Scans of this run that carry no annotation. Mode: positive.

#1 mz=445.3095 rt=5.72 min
> 141.096 <106>
> 146.976 <97>
> 149.093 <115>
> 266.139 <89>
> 300.136 <95>
> 303.669 <89>
> 327.203 <89>
> 345.225 <106>
> 409.288 <100>
> 445.313 <1000>

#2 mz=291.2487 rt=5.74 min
> 89.061 <946>
> 141.101 <757>
> 151.091 <919>
> 207.139 <757>
> 222.106 <865>
> 229.211 <1000>
> 237.215 <811>
> 257.194 <784>
> 270.164 <838>
> 280.043 <1000>

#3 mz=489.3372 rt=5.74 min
> 85.099 <151>
> 189.111 <147>
> 203.123 <169>
> 329.213 <151>
> 384.187 <178>
> 441.225 <160>
> 487.267 <218>
> 487.292 <209>
> 487.337 <249>
> 489.340 <1000>

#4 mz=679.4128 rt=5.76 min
> 167.131 <219>
> 279.150 <205>
> 327.251 <338>
> 361.229 <209>
> 408.226 <214>
> 421.227 <219>
> 491.313 <224>
> 677.336 <200>
> 677.388 <433>
> 679.420 <1000>

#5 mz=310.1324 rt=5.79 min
> 125.093 <574>
> 129.069 <328>
> 151.098 <549>
> 167.069 <344>
> 193.124 <491>
> 229.206 <311>
> 291.139 <295>
> 291.191 <582>
> 291.253 <311>
> 310.135 <1000>

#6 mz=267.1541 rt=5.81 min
> 135.136 <155>
> 149.094 <174>
> 165.093 <236>
> 205.161 <193>
> 244.093 <199>
> 249.146 <366>
> 249.184 <149>
> 249.939 <261>
> 251.157 <168>
> 267.157 <1000>

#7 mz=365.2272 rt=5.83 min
> 189.076 <124>
> 217.140 <146>
> 220.202 <112>
> 237.145 <109>
> 287.160 <116>
> 291.108 <109>
> 329.245 <120>
> 348.200 <112>
> 353.213 <131>
> 365.232 <1000>

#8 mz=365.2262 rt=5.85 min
> 95.075 <186>
> 151.075 <191>
> 194.018 <166>
> 203.129 <216>
> 258.163 <206>
> 263.022 <181>
> 287.188 <256>
> 363.216 <196>
> 363.256 <427>
> 365.228 <1000>

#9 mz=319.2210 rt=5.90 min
> 83.079 <264>
> 167.108 <240>
> 191.088 <289>
> 215.038 <256>
> 256.113 <380>
> 273.171 <306>
> 275.175 <281>
> 301.214 <421>
> 302.131 <248>
> 319.225 <1000>

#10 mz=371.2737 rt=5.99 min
> 109.106 <272>
> 179.138 <265>
> 208.969 <265>
> 217.140 <279>
> 268.264 <566>
> 272.125 <287>
> 342.707 <323>
> 351.191 <257>
> 369.292 <265>
> 371.276 <1000>

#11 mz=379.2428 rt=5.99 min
> 125.113 <160>
> 138.139 <160>
> 209.110 <169>
> 279.034 <156>
> 297.247 <198>
> 331.700 <156>
> 340.179 <156>
> 363.257 <160>
> 377.222 <198>
> 379.246 <1000>

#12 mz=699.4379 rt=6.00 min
> 277.237 <63>
> 365.230 <77>
> 399.174 <135>
> 493.330 <72>
> 511.340 <114>
> 613.317 <65>
> 637.423 <67>
> 683.450 <72>
> 697.426 <149>
> 699.444 <1000>

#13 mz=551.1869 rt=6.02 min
> 105.037 <225>
> 149.060 <1000>
> 155.138 <201>
> 193.086 <757>
> 194.093 <296>
> 261.215 <213>
> 297.180 <213>
> 302.158 <201>
> 475.256 <225>
> 549.333 <331>

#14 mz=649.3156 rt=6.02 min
> 157.104 <114>
> 279.137 <102>
> 345.201 <102>
> 365.135 <131>
> 415.252 <137>
> 529.367 <149>
> 530.368 <216>
> 647.372 <172>
> 647.406 <192>
> 649.322 <1000>

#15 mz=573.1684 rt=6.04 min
> 163.075 <243>
> 225.052 <209>
> 233.073 <181>
> 291.206 <186>
> 365.138 <1000>
> 366.130 <260>
> 379.246 <220>
> 384.285 <203>
> 545.558 <209>
> 573.164 <582>

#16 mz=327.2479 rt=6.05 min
> 85.097 <188>
> 159.097 <114>
> 160.994 <147>
> 163.068 <158>
> 187.096 <114>
> 191.179 <118>
> 215.020 <132>
> 283.067 <136>
> 316.210 <118>
> 327.249 <1000>

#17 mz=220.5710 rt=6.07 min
> 105.033 <1000>
> 106.037 <212>
> 160.992 <268>
> 161.092 <173>
> 178.998 <598>
> 197.007 <268>
> 200.058 <508>
> 209.064 <486>
> 215.020 <995>
> 218.072 <246>

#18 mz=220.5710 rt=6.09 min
> 105.033 <1000>
> 160.987 <177>
> 165.021 <148>
> 168.061 <143>
> 179.001 <198>
> 182.994 <173>
> 197.011 <316>
> 200.983 <190>
> 209.061 <135>
> 215.023 <688>

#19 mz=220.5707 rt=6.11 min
> 105.034 <1000>
> 106.037 <204>
> 113.064 <124>
> 117.074 <124>
> 197.012 <358>
> 203.104 <131>
> 204.975 <139>
> 209.069 <252>
> 215.025 <496>
> 217.016 <124>

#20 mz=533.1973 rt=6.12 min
> 105.036 <104>
> 163.077 <140>
> 330.165 <104>
> 362.129 <1000>
> 363.139 <151>
> 381.104 <122>
> 448.239 <117>
> 503.133 <281>
> 504.130 <130>
> 531.358 <109>

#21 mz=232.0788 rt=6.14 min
> 105.034 <1000>
> 160.995 <114>
> 163.074 <195>
> 164.989 <138>
> 197.012 <276>
> 200.056 <114>
> 209.063 <362>
> 215.021 <395>
> 218.072 <148>
> 220.075 <129>

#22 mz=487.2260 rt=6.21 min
> 91.073 <71>
> 97.101 <93>
> 133.083 <80>
> 163.080 <73>
> 256.147 <88>
> 306.173 <75>
> 317.819 <106>
> 367.282 <91>
> 476.306 <78>
> 487.230 <1000>

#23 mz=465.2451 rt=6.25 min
> 207.067 <44>
> 233.044 <45>
> 246.031 <40>
> 305.128 <40>
> 385.291 <1000>
> 386.294 <218>
> 387.294 <47>
> 443.285 <45>
> 445.270 <42>
> 463.301 <72>

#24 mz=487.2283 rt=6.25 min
> 85.106 <89>
> 133.087 <136>
> 166.089 <74>
> 177.112 <97>
> 239.149 <92>
> 310.165 <71>
> 367.282 <72>
> 407.332 <339>
> 408.341 <201>
> 487.230 <1000>

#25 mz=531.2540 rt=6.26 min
> 89.058 <87>
> 132.978 <80>
> 177.108 <87>
> 210.113 <91>
> 233.071 <84>
> 411.306 <112>
> 455.719 <89>
> 489.791 <84>
> 529.319 <89>
> 531.256 <1000>

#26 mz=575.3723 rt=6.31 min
> 175.157 <65>
> 215.111 <76>
> 239.090 <85>
> 287.148 <75>
> 429.211 <65>
> 455.336 <301>
> 495.329 <90>
> 573.346 <410>
> 573.845 <207>
> 575.378 <1000>

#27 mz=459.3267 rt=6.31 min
> 133.087 <106>
> 147.116 <142>
> 251.121 <96>
> 252.850 <109>
> 270.138 <106>
> 351.217 <96>
> 363.208 <178>
> 364.308 <109>
> 439.345 <102>
> 459.329 <1000>

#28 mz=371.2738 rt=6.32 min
> 99.082 <76>
> 121.094 <72>
> 136.924 <68>
> 163.114 <98>
> 252.996 <66>
> 263.059 <74>
> 299.175 <68>
> 343.729 <79>
> 349.208 <68>
> 371.279 <1000>

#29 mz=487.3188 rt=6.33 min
> 107.072 <78>
> 110.071 <84>
> 215.023 <74>
> 407.336 <329>
> 408.339 <74>
> 424.323 <84>
> 485.292 <89>
> 485.342 <80>
> 485.798 <148>
> 487.326 <1000>

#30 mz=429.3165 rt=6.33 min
> 97.062 <132>
> 133.983 <142>
> 151.108 <116>
> 223.117 <106>
> 264.155 <116>
> 287.203 <129>
> 404.685 <119>
> 421.734 <109>
> 427.299 <430>
> 429.318 <1000>

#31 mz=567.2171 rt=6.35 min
> 89.055 <153>
> 207.051 <240>
> 262.119 <164>
> 306.180 <149>
> 325.728 <167>
> 347.113 <218>
> 445.176 <146>
> 489.308 <156>
> 565.343 <200>
> 567.223 <1000>

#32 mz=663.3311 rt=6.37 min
> 133.081 <31>
> 263.255 <33>
> 377.177 <32>
> 506.325 <48>
> 543.383 <195>
> 544.397 <62>
> 661.387 <65>
> 661.420 <38>
> 661.437 <64>
> 663.335 <1000>

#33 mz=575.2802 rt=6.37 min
> 265.100 <72>
> 283.110 <66>
> 337.114 <52>
> 456.329 <60>
> 495.335 <47>
> 495.388 <130>
> 496.379 <51>
> 573.340 <145>
> 573.394 <52>
> 575.283 <1000>

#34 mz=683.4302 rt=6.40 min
> 328.166 <294>
> 341.271 <364>
> 403.244 <301>
> 584.443 <315>
> 597.328 <287>
> 605.425 <343>
> 606.427 <573>
> 681.297 <441>
> 681.404 <560>
> 683.430 <1000>

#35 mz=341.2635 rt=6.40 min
> 91.055 <119>
> 109.101 <122>
> 149.130 <107>
> 183.035 <104>
> 231.212 <119>
> 277.231 <122>
> 281.213 <130>
> 329.166 <130>
> 337.675 <115>
> 341.265 <1000>

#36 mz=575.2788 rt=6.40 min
> 111.118 <96>
> 239.097 <91>
> 343.191 <91>
> 363.246 <96>
> 455.335 <156>
> 495.333 <106>
> 572.365 <94>
> 573.345 <151>
> 573.394 <204>
> 575.285 <1000>

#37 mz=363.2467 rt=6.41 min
> 125.098 <625>
> 161.093 <625>
> 195.126 <1000>
> 199.136 <650>
> 221.114 <775>
> 233.054 <650>
> 233.075 <775>
> 261.141 <950>
> 282.244 <625>
> 341.706 <625>

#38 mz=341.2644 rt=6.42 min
> 98.987 <196>
> 109.102 <285>
> 121.105 <190>
> 164.084 <179>
> 225.225 <218>
> 249.220 <212>
> 277.208 <190>
> 279.231 <196>
> 323.260 <279>
> 341.267 <1000>

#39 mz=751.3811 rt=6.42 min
> 274.169 <57>
> 287.142 <68>
> 363.237 <46>
> 417.264 <49>
> 631.441 <91>
> 632.442 <113>
> 633.437 <64>
> 651.464 <72>
> 749.469 <49>
> 751.391 <1000>

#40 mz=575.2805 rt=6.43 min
> 177.117 <183>
> 193.082 <124>
> 317.176 <105>
> 363.251 <118>
> 364.162 <108>
> 365.197 <139>
> 433.231 <108>
> 497.350 <133>
> 573.393 <198>
> 575.283 <1000>

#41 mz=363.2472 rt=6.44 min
> 129.105 <128>
> 164.053 <87>
> 210.113 <93>
> 221.149 <84>
> 245.064 <84>
> 269.114 <87>
> 287.254 <93>
> 341.186 <84>
> 361.240 <106>
> 363.249 <1000>

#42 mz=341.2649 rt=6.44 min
> 108.089 <159>
> 147.118 <175>
> 156.149 <175>
> 165.165 <217>
> 173.117 <190>
> 176.949 <159>
> 190.137 <180>
> 277.227 <196>
> 308.278 <159>
> 341.264 <1000>

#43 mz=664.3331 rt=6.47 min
> 265.101 <117>
> 347.216 <161>
> 365.134 <148>
> 493.336 <157>
> 543.386 <395>
> 544.394 <235>
> 545.400 <161>
> 661.395 <145>
> 661.448 <157>
> 664.338 <1000>

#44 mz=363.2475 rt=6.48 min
> 97.103 <149>
> 123.118 <172>
> 196.087 <122>
> 231.045 <127>
> 246.081 <136>
> 318.157 <204>
> 326.282 <136>
> 327.708 <208>
> 357.138 <177>
> 363.249 <1000>

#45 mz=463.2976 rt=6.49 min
> 125.133 <245>
> 161.077 <259>
> 193.070 <252>
> 233.117 <308>
> 236.171 <224>
> 281.131 <245>
> 367.300 <231>
> 385.289 <524>
> 461.301 <287>
> 463.303 <1000>

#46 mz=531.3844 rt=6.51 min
> 133.097 <55>
> 177.114 <94>
> 179.000 <57>
> 237.087 <57>
> 249.149 <54>
> 411.302 <64>
> 413.263 <64>
> 422.733 <59>
> 522.266 <60>
> 531.390 <1000>

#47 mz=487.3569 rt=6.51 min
> 113.128 <59>
> 213.112 <67>
> 222.139 <61>
> 309.209 <73>
> 333.186 <86>
> 393.241 <61>
> 407.336 <69>
> 467.250 <69>
> 485.351 <201>
> 487.361 <1000>

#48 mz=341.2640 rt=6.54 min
> 105.050 <87>
> 106.067 <100>
> 161.135 <82>
> 163.076 <142>
> 189.163 <78>
> 240.086 <91>
> 240.226 <73>
> 249.118 <82>
> 310.154 <103>
> 341.265 <1000>

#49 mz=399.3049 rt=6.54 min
> 99.089 <124>
> 133.087 <143>
> 149.094 <94>
> 156.109 <111>
> 275.159 <137>
> 296.309 <104>
> 375.177 <121>
> 378.203 <101>
> 397.287 <332>
> 399.309 <1000>

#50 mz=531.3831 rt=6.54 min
> 183.215 <62>
> 199.121 <68>
> 207.136 <53>
> 249.144 <54>
> 285.165 <51>
> 301.207 <54>
> 435.180 <56>
> 451.363 <63>
> 529.354 <229>
> 531.386 <1000>

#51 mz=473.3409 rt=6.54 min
> 85.099 <73>
> 97.064 <96>
> 176.126 <73>
> 177.163 <71>
> 249.127 <84>
> 332.223 <71>
> 369.130 <84>
> 432.762 <78>
> 439.319 <73>
> 473.345 <1000>

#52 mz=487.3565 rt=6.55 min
> 83.050 <58>
> 99.112 <62>
> 211.073 <62>
> 221.107 <58>
> 283.156 <82>
> 319.182 <60>
> 353.227 <58>
> 407.332 <93>
> 485.346 <110>
> 487.361 <1000>

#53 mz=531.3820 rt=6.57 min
> 129.075 <44>
> 133.083 <69>
> 155.103 <48>
> 177.109 <54>
> 215.035 <46>
> 347.216 <43>
> 424.901 <46>
> 514.363 <44>
> 529.370 <80>
> 531.388 <1000>

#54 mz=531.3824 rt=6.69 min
> 133.083 <15>
> 151.077 <14>
> 290.157 <14>
> 330.211 <15>
> 331.167 <15>
> 381.245 <14>
> 469.336 <16>
> 515.195 <14>
> 529.349 <22>
> 531.387 <1000>

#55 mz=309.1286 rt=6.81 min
> 96.088 <60>
> 127.112 <46>
> 147.114 <50>
> 149.099 <58>
> 172.971 <53>
> 232.142 <38>
> 254.865 <40>
> 260.115 <51>
> 291.261 <38>
> 309.130 <1000>

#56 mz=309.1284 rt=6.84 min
> 95.089 <44>
> 140.117 <38>
> 163.108 <34>
> 193.009 <42>
> 205.158 <40>
> 245.185 <34>
> 275.208 <46>
> 302.293 <34>
> 307.209 <34>
> 309.131 <1000>

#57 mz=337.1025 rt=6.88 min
> 153.021 <163>
> 173.084 <219>
> 187.115 <163>
> 293.211 <174>
> 297.173 <169>
> 315.147 <236>
> 315.187 <185>
> 315.325 <152>
> 335.217 <146>
> 337.103 <1000>

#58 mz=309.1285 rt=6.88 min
> 97.060 <71>
> 177.076 <31>
> 197.083 <39>
> 247.260 <31>
> 277.861 <39>
> 290.181 <48>
> 307.155 <33>
> 307.164 <43>
> 307.226 <49>
> 309.130 <1000>

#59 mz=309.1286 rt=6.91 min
> 117.089 <29>
> 194.092 <43>
> 209.165 <29>
> 217.148 <35>
> 271.130 <27>
> 284.899 <33>
> 285.031 <33>
> 296.686 <44>
> 307.228 <58>
> 309.130 <1000>

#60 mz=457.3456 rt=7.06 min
> 127.119 <259>
> 227.135 <232>
> 254.118 <268>
> 308.229 <286>
> 315.215 <241>
> 398.200 <268>
> 433.188 <250>
> 440.347 <250>
> 449.314 <241>
> 457.352 <1000>

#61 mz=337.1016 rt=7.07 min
> 97.005 <165>
> 193.119 <212>
> 246.113 <106>
> 249.074 <119>
> 268.902 <136>
> 291.166 <127>
> 295.901 <148>
> 335.228 <110>
> 335.255 <305>
> 337.105 <1000>

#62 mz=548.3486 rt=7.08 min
> 133.082 <275>
> 177.114 <246>
> 337.110 <198>
> 421.240 <179>
> 545.353 <198>
> 545.397 <526>
> 545.851 <208>
> 545.866 <198>
> 546.401 <454>
> 548.357 <1000>

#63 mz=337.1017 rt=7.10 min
> 121.105 <174>
> 143.072 <174>
> 217.160 <183>
> 222.074 <235>
> 298.056 <183>
> 303.281 <261>
> 335.223 <174>
> 335.255 <557>
> 337.106 <1000>

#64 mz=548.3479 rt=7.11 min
> 257.223 <240>
> 306.145 <318>
> 338.074 <264>
> 421.194 <287>
> 527.005 <256>
> 545.345 <287>
> 545.402 <860>
> 545.697 <310>
> 546.408 <1000>
> 548.352 <566>

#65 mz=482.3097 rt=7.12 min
> 85.100 <83>
> 89.058 <86>
> 99.119 <83>
> 133.084 <139>
> 188.107 <91>
> 210.107 <91>
> 403.239 <149>
> 465.222 <116>
> 479.826 <91>
> 482.313 <1000>

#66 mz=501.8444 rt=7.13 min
> 85.099 <486>
> 133.083 <471>
> 283.177 <571>
> 319.693 <471>
> 330.221 <471>
> 353.230 <471>
> 393.244 <486>
> 483.188 <571>
> 499.356 <657>
> 501.842 <1000>

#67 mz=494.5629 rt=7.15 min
> 107.079 <59>
> 119.090 <55>
> 270.315 <80>
> 338.209 <63>
> 413.322 <831>
> 414.331 <174>
> 415.331 <101>
> 415.368 <53>
> 449.251 <77>
> 494.567 <1000>

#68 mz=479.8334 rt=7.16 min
> 113.130 <841>
> 117.095 <818>
> 133.088 <727>
> 140.112 <818>
> 211.096 <955>
> 225.114 <773>
> 331.200 <795>
> 373.173 <773>
> 477.320 <773>
> 479.837 <1000>

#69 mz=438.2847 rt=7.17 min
> 89.062 <261>
> 133.087 <189>
> 156.097 <172>
> 177.110 <289>
> 200.101 <144>
> 313.218 <150>
> 329.691 <139>
> 357.101 <144>
> 436.280 <339>
> 438.290 <1000>

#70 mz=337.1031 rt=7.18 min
> 181.156 <99>
> 197.224 <103>
> 223.093 <75>
> 231.091 <123>
> 256.862 <123>
> 291.203 <87>
> 312.193 <75>
> 319.181 <83>
> 335.260 <167>
> 337.104 <1000>

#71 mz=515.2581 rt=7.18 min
> 133.084 <74>
> 142.946 <59>
> 307.202 <53>
> 395.313 <51>
> 396.312 <56>
> 415.724 <44>
> 435.364 <100>
> 436.378 <53>
> 513.360 <90>
> 515.264 <1000>

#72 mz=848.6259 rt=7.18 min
> 133.086 <283>
> 135.101 <151>
> 177.114 <528>
> 315.134 <121>
> 471.240 <140>
> 515.264 <177>
> 516.262 <166>
> 559.357 <117>
> 846.510 <136>
> 848.634 <1000>

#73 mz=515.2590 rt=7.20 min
> 89.062 <35>
> 133.085 <73>
> 239.154 <61>
> 241.096 <39>
> 314.219 <38>
> 395.309 <55>
> 434.915 <38>
> 435.368 <123>
> 436.361 <39>
> 515.262 <1000>

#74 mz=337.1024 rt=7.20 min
> 176.128 <93>
> 208.166 <81>
> 235.272 <105>
> 305.738 <125>
> 311.198 <85>
> 319.145 <105>
> 319.183 <113>
> 335.235 <89>
> 335.255 <134>
> 337.107 <1000>

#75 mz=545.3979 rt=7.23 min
> 81.069 <48>
> 93.072 <73>
> 161.130 <60>
> 164.079 <54>
> 311.185 <54>
> 311.331 <50>
> 331.240 <56>
> 399.123 <52>
> 537.305 <58>
> 545.404 <1000>

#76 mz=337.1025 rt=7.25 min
> 195.101 <115>
> 196.112 <127>
> 244.226 <36>
> 311.184 <91>
> 335.218 <170>
> 335.256 <97>
> 337.106 <1000>

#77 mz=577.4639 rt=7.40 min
> 89.062 <269>
> 145.120 <1000>
> 145.149 <286>
> 243.188 <370>
> 266.149 <302>
> 283.184 <277>
> 479.395 <437>
> 496.405 <328>
> 501.371 <353>
> 526.324 <311>

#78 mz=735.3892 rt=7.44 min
> 295.154 <102>
> 309.149 <76>
> 431.337 <79>
> 471.190 <81>
> 568.331 <97>
> 615.452 <372>
> 691.461 <89>
> 733.483 <131>
> 733.520 <105>
> 735.393 <1000>

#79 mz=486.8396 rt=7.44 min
> 114.134 <516>
> 133.081 <1000>
> 253.087 <500>
> 289.158 <516>
> 293.214 <500>
> 419.217 <484>
> 438.819 <549>
> 456.323 <549>
> 478.341 <919>
> 481.257 <565>

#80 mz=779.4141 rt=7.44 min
> 135.101 <86>
> 333.032 <86>
> 449.905 <118>
> 464.287 <78>
> 565.344 <78>
> 659.466 <83>
> 660.471 <120>
> 679.483 <118>
> 777.480 <83>
> 779.419 <1000>

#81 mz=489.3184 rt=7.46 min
> 113.121 <244>
> 133.086 <252>
> 217.107 <260>
> 232.093 <252>
> 261.108 <317>
> 359.766 <244>
> 458.329 <268>
> 486.839 <276>
> 487.344 <366>
> 489.326 <1000>

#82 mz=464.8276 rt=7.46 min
> 89.057 <507>
> 118.095 <448>
> 133.084 <1000>
> 141.164 <492>
> 167.069 <463>
> 221.148 <851>
> 260.195 <448>
> 371.191 <507>
> 448.344 <478>
> 463.267 <612>

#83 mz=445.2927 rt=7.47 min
> 85.101 <213>
> 99.117 <225>
> 133.086 <206>
> 212.246 <175>
> 232.130 <200>
> 293.736 <206>
> 323.027 <200>
> 329.177 <194>
> 394.260 <312>
> 445.298 <1000>

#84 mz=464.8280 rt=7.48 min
> 193.097 <897>
> 281.792 <744>
> 299.112 <641>
> 299.292 <667>
> 351.429 <820>
> 352.198 <820>
> 383.309 <1000>
> 388.339 <641>
> 437.226 <615>
> 444.418 <692>

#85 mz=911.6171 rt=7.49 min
> 115.115 <140>
> 117.091 <167>
> 175.133 <140>
> 233.176 <140>
> 287.129 <149>
> 307.219 <127>
> 507.758 <136>
> 809.567 <136>
> 909.593 <177>
> 911.630 <1000>

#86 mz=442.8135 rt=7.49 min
> 133.083 <698>
> 173.089 <698>
> 177.113 <628>
> 232.124 <837>
> 232.193 <1000>
> 303.111 <698>
> 330.971 <698>
> 393.217 <721>
> 401.250 <651>
> 434.300 <884>

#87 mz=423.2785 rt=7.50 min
> 89.057 <267>
> 117.088 <317>
> 133.088 <238>
> 140.891 <248>
> 141.094 <257>
> 175.130 <248>
> 184.879 <228>
> 402.787 <228>
> 421.288 <218>
> 423.283 <1000>

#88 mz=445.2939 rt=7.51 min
> 85.102 <196>
> 89.057 <203>
> 133.086 <234>
> 191.113 <228>
> 234.081 <228>
> 238.028 <190>
> 262.097 <184>
> 370.910 <190>
> 419.206 <196>
> 445.296 <1000>

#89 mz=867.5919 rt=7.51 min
> 149.130 <156>
> 317.155 <135>
> 365.884 <188>
> 380.759 <167>
> 383.320 <193>
> 388.802 <135>
> 427.182 <141>
> 703.716 <156>
> 859.362 <156>
> 867.599 <1000>

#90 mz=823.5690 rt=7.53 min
> 171.101 <49>
> 177.110 <57>
> 240.119 <80>
> 303.059 <51>
> 359.218 <51>
> 491.326 <61>
> 497.205 <61>
> 703.508 <63>
> 819.637 <76>
> 823.572 <1000>

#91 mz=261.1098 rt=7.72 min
> 220.868 <207>
> 220.907 <306>
> 221.881 <149>
> 244.149 <165>
> 261.110 <1000>

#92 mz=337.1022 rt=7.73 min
> 200.863 <419>
> 206.845 <1000>
> 217.096 <581>
> 265.070 <516>
> 281.155 <645>
> 306.199 <452>
> 321.235 <807>
> 335.222 <1000>
> 335.309 <839>

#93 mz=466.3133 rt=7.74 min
> 209.117 <906>
> 231.209 <656>
> 232.137 <1000>
> 283.199 <719>
> 347.191 <813>
> 371.235 <813>
> 383.244 <750>
> 384.333 <750>
> 409.348 <969>
> 448.299 <781>

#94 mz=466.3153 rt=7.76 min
> 117.088 <102>
> 173.157 <125>
> 185.135 <94>
> 203.107 <132>
> 325.202 <117>
> 347.284 <91>
> 431.315 <98>
> 463.813 <98>
> 464.341 <151>
> 466.320 <1000>

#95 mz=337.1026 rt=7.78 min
> 157.971 <161>
> 197.070 <104>
> 235.834 <93>
> 319.206 <104>
> 332.888 <124>
> 334.725 <104>
> 335.228 <202>
> 337.106 <1000>

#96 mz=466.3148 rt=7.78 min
> 115.112 <416>
> 117.091 <145>
> 135.164 <140>
> 174.156 <182>
> 185.134 <178>
> 214.160 <243>
> 272.197 <131>
> 301.712 <178>
> 374.144 <126>
> 466.322 <1000>

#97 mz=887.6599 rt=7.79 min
> 101.097 <278>
> 173.155 <1000>
> 176.155 <278>
> 231.197 <887>
> 232.202 <287>
> 235.177 <330>
> 289.249 <322>
> 425.309 <313>
> 639.488 <287>
> 887.663 <374>

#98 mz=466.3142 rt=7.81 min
> 115.102 <249>
> 117.092 <158>
> 173.154 <188>
> 184.874 <133>
> 242.285 <182>
> 289.144 <164>
> 307.244 <127>
> 323.887 <146>
> 463.807 <230>
> 466.318 <1000>

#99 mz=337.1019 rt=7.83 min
> 95.046 <168>
> 157.114 <151>
> 170.032 <84>
> 207.036 <101>
> 249.112 <95>
> 249.153 <134>
> 254.868 <78>
> 263.085 <95>
> 335.208 <212>
> 337.103 <1000>

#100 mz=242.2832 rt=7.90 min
> 113.130 <595>
> 119.086 <595>
> 161.963 <676>
> 215.017 <460>
> 223.200 <784>
> 225.123 <1000>

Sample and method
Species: Homo sapiens
Acquired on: maXis
Preparation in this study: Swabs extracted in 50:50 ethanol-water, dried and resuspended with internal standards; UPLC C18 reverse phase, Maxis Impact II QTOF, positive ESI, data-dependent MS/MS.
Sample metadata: method: reverse phase C18, positive ESI, Maxis Impact II; clinical group: healthy; time: Week 4; material: skin swab, upper back
Dataset: Lululemon clothes study
Tags: clothes, beauty
Accession: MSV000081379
